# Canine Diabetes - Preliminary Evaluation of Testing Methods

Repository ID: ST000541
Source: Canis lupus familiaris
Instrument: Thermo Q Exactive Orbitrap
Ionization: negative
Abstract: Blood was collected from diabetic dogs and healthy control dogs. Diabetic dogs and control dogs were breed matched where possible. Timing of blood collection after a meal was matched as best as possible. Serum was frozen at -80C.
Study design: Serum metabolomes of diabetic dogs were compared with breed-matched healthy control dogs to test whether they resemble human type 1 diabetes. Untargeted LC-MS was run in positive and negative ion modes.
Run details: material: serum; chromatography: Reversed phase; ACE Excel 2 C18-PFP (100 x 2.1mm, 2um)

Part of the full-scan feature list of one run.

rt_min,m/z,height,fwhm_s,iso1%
13.53,345.132,8.8e4,2,19
13.54,297.243,1.7e5,2,20
13.55,676.306,1.0e5,3,30
13.55,269.131,1.4e5,45,23
13.55,309.174,1.3e5,8,-
13.55,130.936,5.9e4,4,-
13.55,688.261,1.1e5,4,28
13.55,598.290,8.3e4,4,37
13.56,530.302,5.2e5,4,28
13.56,480.304,1.6e5,3,32
13.56,680.248,9.9e4,4,56
13.56,147.927,8.5e4,39,-
13.57,161.046,2.7e5,298,-
13.57,203.939,6.6e4,6,-
13.59,566.346,4.3e5,4,31
13.59,528.310,1.2e5,2,30
13.59,295.228,9.1e4,2,22
13.61,116.962,7.5e4,4,-
13.63,478.294,3.6e5,3,27
13.64,92.007,2.5e5,108,-
13.67,353.200,7.6e4,8,22
13.67,149.047,6.5e4,21,-
13.69,313.238,6.9e4,2,23
13.69,365.230,8.5e4,2,15
13.69,616.362,7.8e4,3,36
13.72,311.169,3.8e5,29,20
13.72,88.988,7.4e4,8,-
13.72,112.999,1.2e5,3,-
13.73,528.309,6.6e4,2,44
13.74,116.964,7.8e4,7,-
13.75,634.333,2.2e5,4,32
13.75,638.277,2.4e5,4,43
13.75,556.317,1.5e5,4,37
13.77,99.925,2.4e5,5,-
13.78,148.939,9.7e4,150,-
13.78,526.351,6.4e4,5,-
13.79,112.999,1.1e5,5,-
13.82,616.362,1.8e5,3,-
13.85,362.875,8.2e4,116,-
13.86,99.925,2.5e5,5,-
